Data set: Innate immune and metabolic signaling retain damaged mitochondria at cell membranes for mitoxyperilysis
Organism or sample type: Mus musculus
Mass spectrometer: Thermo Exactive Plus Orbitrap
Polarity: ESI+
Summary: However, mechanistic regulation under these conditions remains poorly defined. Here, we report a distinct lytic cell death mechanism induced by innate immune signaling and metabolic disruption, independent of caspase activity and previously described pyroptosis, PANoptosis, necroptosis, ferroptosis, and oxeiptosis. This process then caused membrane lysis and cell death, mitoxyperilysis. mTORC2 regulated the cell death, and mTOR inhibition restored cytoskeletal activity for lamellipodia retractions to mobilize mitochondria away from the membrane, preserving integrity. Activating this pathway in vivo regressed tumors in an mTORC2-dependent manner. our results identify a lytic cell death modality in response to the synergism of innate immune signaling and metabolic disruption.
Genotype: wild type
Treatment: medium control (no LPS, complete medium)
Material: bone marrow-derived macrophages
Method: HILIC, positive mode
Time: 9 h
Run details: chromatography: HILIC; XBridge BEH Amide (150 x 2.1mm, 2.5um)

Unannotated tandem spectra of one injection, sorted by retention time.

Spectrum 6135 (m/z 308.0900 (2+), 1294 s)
high [above 50% of base peak]: 76.0215 / 162.0219
mid [15-50%]: 84.0444 / 116.0164 / 130.0499 / 144.0114 / 179.0485
low [below 15%]: 58.9952 / 142.0322 / 170.0270 / 187.0534 / 215.0486 / 233.0585 / 245.0589

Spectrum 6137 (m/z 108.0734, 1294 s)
high [above 50% of base peak]: 81.0447
low [below 15%]: 90.0631

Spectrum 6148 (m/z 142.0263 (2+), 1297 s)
high [above 50% of base peak]: 57.0702
mid [15-50%]: 55.0546 / 60.0446
low [below 15%]: 59.0493 / 83.0855 / 101.0961 / 114.0913 / 118.9674 / 119.0190 / 124.0241 / 142.0267

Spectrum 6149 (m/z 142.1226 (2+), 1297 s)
high [above 50% of base peak]: 57.0702
mid [15-50%]: 55.0546 / 60.0446 / 83.0855 / 119.0189 / 142.1226
low [below 15%]: 84.0809 / 101.0963 / 103.9696 / 114.0914 / 118.9675 / 123.8674 / 137.0296 / 149.5600

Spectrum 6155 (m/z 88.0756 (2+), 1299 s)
high [above 50% of base peak]: 88.0757
mid [15-50%]: 70.0652
low [below 15%]: 56.0498 / 60.0446 / 71.0491 / 72.9981

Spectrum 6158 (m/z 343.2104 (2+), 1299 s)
high [above 50% of base peak]: 139.0027 / 157.0132
low [below 15%]: 57.0702 / 70.0652 / 111.0077 / 175.0238

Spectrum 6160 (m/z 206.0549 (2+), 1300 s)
high [above 50% of base peak]: 146.9818
mid [15-50%]: 84.0808 / 86.0964 / 206.0555
low [below 15%]: 85.0841 / 116.0531 / 126.1280 / 129.1024 / 130.1058

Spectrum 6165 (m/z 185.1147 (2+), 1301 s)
high [above 50% of base peak]: 87.0998 / 185.1149
mid [15-50%]: 124.9999 / 126.0032
low [below 15%]: 60.0810 / 61.0844 / 86.0964 / 105.1103

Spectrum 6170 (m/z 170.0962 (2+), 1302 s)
high [above 50% of base peak]: 124.0870 / 170.0968
mid [15-50%]: 111.0917
low [below 15%]: 59.0604 / 68.0493 / 70.0653 / 72.0808 / 92.0494 / 93.0573 / 96.0681 / 109.0761

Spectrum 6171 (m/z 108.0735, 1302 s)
high [above 50% of base peak]: 81.0447
low [below 15%]: 90.0630

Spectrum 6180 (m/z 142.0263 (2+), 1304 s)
high [above 50% of base peak]: 57.0702
mid [15-50%]: 55.0546 / 119.0189
low [below 15%]: 60.0446 / 83.0855 / 91.6211 / 101.0086 / 101.0962 / 118.9675 / 137.0296 / 142.0265

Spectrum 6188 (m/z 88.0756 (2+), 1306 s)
high [above 50% of base peak]: 88.0757
mid [15-50%]: 70.0652
low [below 15%]: 56.0498 / 60.0447 / 71.0492 / 72.9981

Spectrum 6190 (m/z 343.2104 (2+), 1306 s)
high [above 50% of base peak]: 139.0026 / 157.0132
low [below 15%]: 57.0702 / 70.0652 / 111.0076 / 175.0237

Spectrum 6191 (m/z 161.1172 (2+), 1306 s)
high [above 50% of base peak]: 87.0441
mid [15-50%]: 105.0700 / 133.0648
low [below 15%]: 57.0702 / 58.1780 / 58.5408 / 79.7367 / 86.6088 / 109.6194 / 119.0858 / 133.1015 / 139.4253 / 169.9209 / 172.5422

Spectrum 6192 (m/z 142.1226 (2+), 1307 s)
high [above 50% of base peak]: 57.0702
mid [15-50%]: 55.0546 / 60.0446 / 119.0191 / 142.1227
low [below 15%]: 59.0494 / 83.0855 / 101.0962 / 109.3827 / 118.9672 / 119.7321 / 137.0302 / 153.3365 / 160.0452

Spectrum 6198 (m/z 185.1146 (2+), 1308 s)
high [above 50% of base peak]: 87.0998 / 185.1148
mid [15-50%]: 124.9999 / 126.0033
low [below 15%]: 60.0810 / 61.0844 / 97.0646 / 98.9842 / 129.0181

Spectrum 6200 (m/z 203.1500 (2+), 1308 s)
high [above 50% of base peak]: 70.0652 / 112.1121 / 116.0706 / 129.1386 / 203.1503
mid [15-50%]: 71.0604 / 88.0869 / 115.0866 / 133.0972 / 158.1288 / 172.1080
low [below 15%]: 72.0808 / 84.0808 / 158.0924

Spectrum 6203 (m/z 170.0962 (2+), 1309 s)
high [above 50% of base peak]: 124.0870 / 170.0967
mid [15-50%]: 111.0917
low [below 15%]: 59.0606 / 68.0496 / 70.0652 / 72.0808 / 83.0605 / 92.0494 / 93.0573 / 96.0683 / 97.0762 / 109.0761 / 112.0757

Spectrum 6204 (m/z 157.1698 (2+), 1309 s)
high [above 50% of base peak]: 111.0746 / 140.1434 / 157.1700
mid [15-50%]: 58.0654 / 110.0713 / 111.0687
low [below 15%]: 68.9973 / 84.0637 / 84.0808 / 96.0637 / 111.0077 / 139.0027

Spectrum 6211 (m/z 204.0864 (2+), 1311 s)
high [above 50% of base peak]: 84.0808 / 129.1022 / 130.0863
mid [15-50%]: 84.0444 / 126.0550 / 138.0550 / 147.1128
low [below 15%]: 101.1074 / 117.0739 / 141.1023 / 144.0656 / 169.0972 / 186.1238 / 187.1078

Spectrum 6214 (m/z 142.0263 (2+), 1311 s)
high [above 50% of base peak]: 57.0702
mid [15-50%]: 55.0546 / 60.0447 / 119.0189
low [below 15%]: 83.0855 / 96.0444 / 101.0084 / 101.0962 / 114.0914 / 118.9674 / 137.0297 / 142.0266 / 148.3495 / 160.0457

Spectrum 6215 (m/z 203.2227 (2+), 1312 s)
high [above 50% of base peak]: 70.0652 / 88.0869 / 116.0706
mid [15-50%]: 71.0604 / 112.1121 / 129.1386 / 158.1288 / 172.1080
low [below 15%]: 58.0654 / 72.0808 / 84.0808 / 115.0866 / 133.0972 / 158.0925

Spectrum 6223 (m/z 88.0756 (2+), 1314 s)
high [above 50% of base peak]: 88.0757
mid [15-50%]: 70.0652
low [below 15%]: 56.0498 / 60.0446 / 71.0604 / 72.9981

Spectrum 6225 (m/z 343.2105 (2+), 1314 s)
high [above 50% of base peak]: 139.0026 / 157.0132
mid [15-50%]: 57.0702
low [below 15%]: 111.0075

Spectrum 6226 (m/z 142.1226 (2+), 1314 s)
high [above 50% of base peak]: 57.0702
mid [15-50%]: 55.0546 / 60.0447 / 119.0191 / 142.1225
low [below 15%]: 83.0855 / 99.4811 / 101.0086 / 101.0961 / 118.9674 / 137.0298

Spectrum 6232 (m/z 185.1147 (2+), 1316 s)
high [above 50% of base peak]: 87.0998 / 185.1149
mid [15-50%]: 124.9999 / 126.0033
low [below 15%]: 60.0810 / 61.0844 / 68.9972 / 69.0700 / 81.0698 / 83.0853 / 107.0855 / 109.1010 / 129.0183 / 167.1074

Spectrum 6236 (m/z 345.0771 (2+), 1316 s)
high [above 50% of base peak]: 122.0713
mid [15-50%]: 126.0372
low [below 15%]: 81.0448 / 86.0600 / 129.1024 / 224.0140

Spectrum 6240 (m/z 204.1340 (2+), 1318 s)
high [above 50% of base peak]: 84.0808 / 129.1023 / 130.0863
mid [15-50%]: 116.0707 / 117.0740 / 138.0550 / 141.1023 / 147.1129 / 204.1344
low [below 15%]: 70.0652 / 71.0686 / 88.0869 / 126.0550 / 159.1320

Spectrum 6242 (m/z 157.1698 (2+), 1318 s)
high [above 50% of base peak]: 58.0654 / 140.1434 / 157.1700
mid [15-50%]: 111.0746
low [below 15%]: 68.9972 / 84.0808 / 96.0637 / 110.0713 / 111.0077 / 111.0688 / 139.0027

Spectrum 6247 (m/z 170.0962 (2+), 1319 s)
high [above 50% of base peak]: 124.0870 / 170.0967
mid [15-50%]: 111.0917
low [below 15%]: 68.0496 / 70.0652 / 72.0808 / 83.0604 / 92.0495 / 93.0573 / 96.0682 / 97.0762 / 109.0760 / 112.0759 / 125.0711

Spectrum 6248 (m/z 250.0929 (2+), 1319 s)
high [above 50% of base peak]: 97.0284 / 250.0932
mid [15-50%]: 136.0618
low [below 15%]: 134.0601 / 232.0368

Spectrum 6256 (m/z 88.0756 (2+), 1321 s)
high [above 50% of base peak]: 88.0757
mid [15-50%]: 70.0652
low [below 15%]: 56.0498 / 60.0447 / 71.0491 / 71.0604 / 72.9981

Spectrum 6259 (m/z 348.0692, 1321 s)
high [above 50% of base peak]: 136.0619
low [below 15%]: 97.0284

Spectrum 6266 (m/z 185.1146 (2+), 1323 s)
high [above 50% of base peak]: 87.0998 / 185.1148
mid [15-50%]: 124.9998 / 126.0031
low [below 15%]: 57.0701 / 60.0810 / 61.0843 / 67.0543 / 68.9972 / 107.0855 / 109.1012 / 121.1012 / 129.0180 / 157.1010

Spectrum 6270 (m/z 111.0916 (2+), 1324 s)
high [above 50% of base peak]: 111.0917
mid [15-50%]: 70.0652
low [below 15%]: 55.0181 / 55.0546 / 68.0496 / 68.9972 / 69.0700 / 82.0526 / 83.0604 / 83.0854 / 84.0639 / 91.0541 / 93.0699 / 94.0480

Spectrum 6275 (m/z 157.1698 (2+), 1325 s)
high [above 50% of base peak]: 58.0654 / 140.1434 / 157.1700
mid [15-50%]: 111.0746
low [below 15%]: 68.9972 / 84.0808 / 96.0636 / 110.0713 / 111.0076 / 111.0688 / 139.0028

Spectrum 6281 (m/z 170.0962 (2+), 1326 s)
high [above 50% of base peak]: 170.0966
mid [15-50%]: 111.0917 / 124.0870
low [below 15%]: 59.0606 / 68.0496 / 70.0651 / 72.0808 / 83.0604 / 92.0494 / 93.0573 / 96.0682 / 109.0760

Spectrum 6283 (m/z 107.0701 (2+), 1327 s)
high [above 50% of base peak]: 89.0597
low [below 15%]: 51.3647 / 53.2532 / 61.6441 / 63.0442 / 67.6726 / 68.6150 / 70.5892 / 86.0153 / 91.0543 / 91.3109 / 91.5881 / 104.7353 / 108.6575

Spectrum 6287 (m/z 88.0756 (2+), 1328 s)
high [above 50% of base peak]: 88.0757
mid [15-50%]: 70.0652
low [below 15%]: 56.0497 / 60.0446 / 72.9980

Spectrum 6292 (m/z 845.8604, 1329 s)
high [above 50% of base peak]: 604.3850 / 668.9063 / 732.9529 / 733.4553 / 752.5134
mid [15-50%]: 401.1659 / 604.8871 / 630.3203 / 639.4333 / 669.4067 / 769.5384 / 788.4737 / 796.9797 / 797.4874

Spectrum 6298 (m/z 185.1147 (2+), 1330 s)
high [above 50% of base peak]: 185.1149
mid [15-50%]: 87.0998
low [below 15%]: 57.0701 / 60.0810 / 61.0843 / 67.0542 / 69.0699 / 84.0808 / 95.0856 / 107.0856 / 109.1012 / 121.1011 / 124.9998 / 126.0032

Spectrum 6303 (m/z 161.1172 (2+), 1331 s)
high [above 50% of base peak]: 72.0808
mid [15-50%]: 84.0808 / 144.1019
low [below 15%]: 130.0863

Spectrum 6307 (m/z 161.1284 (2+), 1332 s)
high [above 50% of base peak]: 72.0808
mid [15-50%]: 84.0808 / 144.1019
low [below 15%]: 130.0863 / 161.1284

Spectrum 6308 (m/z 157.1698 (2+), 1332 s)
high [above 50% of base peak]: 58.0654 / 140.1434 / 157.1700
low [below 15%]: 84.0808 / 110.0714 / 111.0077 / 111.0688 / 111.0746 / 139.0026

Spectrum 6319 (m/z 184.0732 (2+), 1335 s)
high [above 50% of base peak]: 86.0964 / 184.0734
mid [15-50%]: 124.9999
low [below 15%]: 60.0810 / 71.0730 / 98.9842 / 104.1070 / 125.1074

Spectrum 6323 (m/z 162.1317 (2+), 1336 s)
high [above 50% of base peak]: 72.0808 / 73.0842 / 145.1053
mid [15-50%]: 84.0808 / 85.0842
low [below 15%]: 91.6225 / 120.9651 / 131.0897 / 144.1022 / 162.1316

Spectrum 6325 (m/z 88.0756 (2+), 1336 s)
high [above 50% of base peak]: 88.0757
mid [15-50%]: 70.0652
low [below 15%]: 56.0498 / 60.0446 / 71.0492 / 71.0604 / 72.9981

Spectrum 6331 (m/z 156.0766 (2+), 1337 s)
high [above 50% of base peak]: 110.0713
mid [15-50%]: 156.0767
low [below 15%]: 83.0603 / 95.0604 / 132.9582 / 150.9689

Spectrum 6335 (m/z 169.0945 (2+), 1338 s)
high [above 50% of base peak]: 169.0947
mid [15-50%]: 81.0698 / 109.0648 / 123.0804
low [below 15%]: 67.0542 / 79.0543 / 85.0284 / 95.0854 / 109.1012 / 111.0439 / 123.1169 / 140.9948 / 151.1117 / 152.0684

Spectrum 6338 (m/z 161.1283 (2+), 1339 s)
high [above 50% of base peak]: 72.0808
mid [15-50%]: 84.0808 / 144.1019
low [below 15%]: 130.0863 / 161.1284

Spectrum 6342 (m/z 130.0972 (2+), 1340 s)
high [above 50% of base peak]: 84.0808
low [below 15%]: 60.0559 / 70.0652 / 71.0492 / 112.0869

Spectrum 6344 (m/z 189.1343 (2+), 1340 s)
high [above 50% of base peak]: 84.0808 / 130.0863
mid [15-50%]: 60.0810 / 144.1131 / 189.1346
low [below 15%]: 60.0559 / 70.0652 / 74.0713 / 86.0964 / 116.0706 / 126.1026 / 144.1383 / 158.0923 / 172.1080

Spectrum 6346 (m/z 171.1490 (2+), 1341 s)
high [above 50% of base peak]: 72.0444 / 89.0709 / 171.1492
mid [15-50%]: 83.0855
low [below 15%]: 55.0545 / 84.0808 / 111.0917 / 112.0949 / 130.0863

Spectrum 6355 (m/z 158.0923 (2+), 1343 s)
high [above 50% of base peak]: 158.0923
mid [15-50%]: 70.0652 / 112.0869 / 116.9719
low [below 15%]: 58.0654 / 59.0687 / 98.9753 / 116.0706 / 116.9859 / 131.9955 / 134.9587 / 141.0659 / 141.1466 / 152.9693

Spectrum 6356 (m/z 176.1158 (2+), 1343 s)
high [above 50% of base peak]: 60.0559 / 70.0652 / 71.0685 / 117.0739
mid [15-50%]: 61.0529 / 61.0592 / 116.0706 / 131.1009 / 159.0956 / 176.1158
low [below 15%]: 73.0841 / 113.0902 / 130.0975 / 131.0947

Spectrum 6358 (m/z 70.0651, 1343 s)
high [above 50% of base peak]: 70.0652
low [below 15%]: 68.0496

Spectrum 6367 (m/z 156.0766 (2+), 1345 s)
high [above 50% of base peak]: 110.0713
mid [15-50%]: 156.0768
low [below 15%]: 83.0603 / 95.0604 / 132.9583 / 150.9689

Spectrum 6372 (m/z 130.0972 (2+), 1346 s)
high [above 50% of base peak]: 84.0808
mid [15-50%]: 70.0652
low [below 15%]: 60.0559 / 71.0492 / 112.0869 / 130.0972

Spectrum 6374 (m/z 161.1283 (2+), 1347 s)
high [above 50% of base peak]: 72.0808
mid [15-50%]: 84.0808 / 144.1019
low [below 15%]: 130.0863 / 161.1282

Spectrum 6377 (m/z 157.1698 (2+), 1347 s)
high [above 50% of base peak]: 58.0654 / 140.1434 / 157.1699
mid [15-50%]: 70.0652
low [below 15%]: 68.9971 / 83.0855 / 84.0807 / 98.0599 / 110.0713 / 111.0077 / 111.0746 / 112.0869 / 115.0866 / 139.0026

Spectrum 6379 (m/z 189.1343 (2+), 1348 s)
high [above 50% of base peak]: 84.0808 / 130.0863
mid [15-50%]: 60.0810 / 144.1132 / 189.1347
low [below 15%]: 70.0652 / 74.0713 / 116.0706 / 126.1026 / 144.1382 / 158.0924 / 172.1080

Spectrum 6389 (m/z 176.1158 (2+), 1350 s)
high [above 50% of base peak]: 60.0559 / 70.0652 / 71.0685 / 117.0739
mid [15-50%]: 61.0529 / 61.0592 / 116.0706 / 131.1008 / 159.0957 / 176.1157
low [below 15%]: 72.0808 / 113.0902 / 130.0976 / 131.0946

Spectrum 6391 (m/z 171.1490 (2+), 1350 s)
high [above 50% of base peak]: 72.0444 / 89.0709 / 171.1492
mid [15-50%]: 83.0855
low [below 15%]: 55.0546 / 84.0808 / 111.0916 / 112.0951 / 130.0863

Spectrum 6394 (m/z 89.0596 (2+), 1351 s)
high [above 50% of base peak]: 89.0597
mid [15-50%]: 72.0444
low [below 15%]: 56.4830 / 57.9575 / 58.0290 / 59.5488 / 60.9229 / 91.6213 / 100.6270 / 103.0526

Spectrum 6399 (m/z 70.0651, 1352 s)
high [above 50% of base peak]: 70.0652
low [below 15%]: 68.0496

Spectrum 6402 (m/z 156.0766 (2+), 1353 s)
high [above 50% of base peak]: 110.0713
mid [15-50%]: 156.0768
low [below 15%]: 83.0604 / 95.0604 / 132.9583 / 150.9689

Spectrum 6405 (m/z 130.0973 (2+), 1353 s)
high [above 50% of base peak]: 84.0808
mid [15-50%]: 70.0652
low [below 15%]: 60.0559 / 71.0492 / 112.0869

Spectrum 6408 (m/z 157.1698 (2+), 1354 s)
high [above 50% of base peak]: 58.0654 / 140.1434 / 157.1700
mid [15-50%]: 70.0652
low [below 15%]: 68.9972 / 83.0856 / 84.0808 / 98.0601 / 110.0713 / 111.0077 / 111.0746 / 112.0869 / 115.0866 / 139.0025

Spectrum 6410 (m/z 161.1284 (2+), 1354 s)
high [above 50% of base peak]: 72.0808
mid [15-50%]: 84.0808 / 144.1019
low [below 15%]: 87.0441 / 130.0863 / 161.1280

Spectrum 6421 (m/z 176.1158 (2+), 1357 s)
high [above 50% of base peak]: 60.0559 / 70.0652 / 71.0685 / 117.0739
mid [15-50%]: 61.0529 / 61.0592 / 116.0706 / 131.1009 / 159.0956 / 176.1157
low [below 15%]: 73.0841 / 113.0902 / 130.0976 / 158.1118

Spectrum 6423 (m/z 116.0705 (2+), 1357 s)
high [above 50% of base peak]: 70.0652
mid [15-50%]: 116.0706
low [below 15%]: 72.0808 / 88.0757

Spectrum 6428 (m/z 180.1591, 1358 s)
high [above 50% of base peak]: 52.9644 / 70.9201 / 77.0931 / 85.0986 / 86.0387 / 140.8714 / 158.0725 / 178.1032

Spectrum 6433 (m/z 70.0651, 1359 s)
high [above 50% of base peak]: 70.0652
low [below 15%]: 68.0496

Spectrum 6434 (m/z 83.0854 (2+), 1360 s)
high [above 50% of base peak]: 55.0546
low [below 15%]: 53.0026 / 53.0389 / 83.0855

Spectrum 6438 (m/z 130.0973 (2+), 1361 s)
high [above 50% of base peak]: 84.0808
mid [15-50%]: 70.0652 / 130.0974
low [below 15%]: 60.0559 / 71.0492 / 88.0757 / 112.0869

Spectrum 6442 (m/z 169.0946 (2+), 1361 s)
high [above 50% of base peak]: 109.0649 / 169.0947
mid [15-50%]: 81.0699 / 85.0284 / 111.0441 / 123.0804
low [below 15%]: 69.0699 / 79.0542 / 95.0855 / 99.0442 / 107.0858 / 109.1012 / 123.1169 / 140.9948

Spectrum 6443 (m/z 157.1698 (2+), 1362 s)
high [above 50% of base peak]: 58.0654 / 140.1435 / 157.1700
mid [15-50%]: 70.0652
low [below 15%]: 68.9972 / 84.0808 / 98.0602 / 110.0713 / 111.0077 / 111.0684 / 111.0747 / 112.0869 / 115.0865 / 139.0027

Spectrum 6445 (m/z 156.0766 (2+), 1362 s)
high [above 50% of base peak]: 110.0713
mid [15-50%]: 156.0768
low [below 15%]: 58.0654 / 83.0604 / 95.0604 / 132.9584 / 150.9689

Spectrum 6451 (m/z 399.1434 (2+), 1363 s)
high [above 50% of base peak]: 97.0285 / 102.0550 / 136.0619 / 250.0932
low [below 15%]: 56.0498 / 61.0109 / 69.0336 / 74.0237 / 74.0601 / 84.0445 / 145.0319 / 163.0424 / 298.0965

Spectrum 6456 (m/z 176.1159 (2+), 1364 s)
high [above 50% of base peak]: 60.0559 / 70.0652 / 71.0685 / 117.0739
mid [15-50%]: 61.0529 / 61.0592 / 116.0706 / 131.1009 / 159.0956 / 176.1157
low [below 15%]: 73.0841 / 113.0902 / 130.0975 / 131.0947

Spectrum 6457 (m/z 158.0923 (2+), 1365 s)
high [above 50% of base peak]: 116.9719 / 158.0920
mid [15-50%]: 70.0652 / 98.9754 / 112.0870 / 152.9692
low [below 15%]: 57.9351 / 58.0654 / 116.0706 / 116.9859 / 131.9954 / 134.9588 / 134.9966 / 141.1466

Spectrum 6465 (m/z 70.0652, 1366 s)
high [above 50% of base peak]: 70.0652
low [below 15%]: 68.0496

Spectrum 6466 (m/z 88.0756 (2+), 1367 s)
high [above 50% of base peak]: 88.0757
mid [15-50%]: 70.0652
low [below 15%]: 56.0498 / 60.0447 / 71.0492 / 72.9981

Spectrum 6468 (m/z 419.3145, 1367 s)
high [above 50% of base peak]: 71.0856 / 85.1012 / 149.0234
mid [15-50%]: 57.0702

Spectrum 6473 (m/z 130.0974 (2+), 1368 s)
high [above 50% of base peak]: 84.0808
mid [15-50%]: 70.0652 / 130.0975
low [below 15%]: 60.0559 / 71.0492 / 84.0444 / 88.0757 / 89.0597 / 112.0869

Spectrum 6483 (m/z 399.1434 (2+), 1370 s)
high [above 50% of base peak]: 97.0284 / 102.0549 / 136.0618 / 250.0930
low [below 15%]: 56.0498 / 61.0109 / 69.0336 / 74.0236 / 74.0600 / 84.0444 / 145.0317 / 163.0422 / 298.0962

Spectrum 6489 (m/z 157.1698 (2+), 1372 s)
high [above 50% of base peak]: 58.0654 / 140.1434 / 157.1699
mid [15-50%]: 111.0746
low [below 15%]: 68.9971 / 70.0652 / 84.0807 / 97.0648 / 110.0712 / 111.0077 / 112.0870 / 113.1072 / 115.0866 / 139.0026

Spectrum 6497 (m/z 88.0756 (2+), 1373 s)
high [above 50% of base peak]: 88.0757
mid [15-50%]: 70.0652
low [below 15%]: 56.0497 / 60.0446 / 71.0492 / 71.0685 / 72.9981 / 91.6226

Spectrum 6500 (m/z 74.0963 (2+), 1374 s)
high [above 50% of base peak]: 74.0964
low [below 15%]: 56.0498 / 57.0338

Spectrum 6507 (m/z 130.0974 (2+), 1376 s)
high [above 50% of base peak]: 84.0808
mid [15-50%]: 70.0652 / 130.0974
low [below 15%]: 60.0559 / 71.0492 / 84.0444 / 88.0757 / 89.0597 / 112.0869

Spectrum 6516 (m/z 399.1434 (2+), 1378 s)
high [above 50% of base peak]: 97.0284 / 102.0550 / 136.0618 / 250.0932
low [below 15%]: 56.0498 / 61.0109 / 69.0335 / 74.0236 / 74.0600 / 84.0444 / 145.0317 / 163.0426 / 298.0958
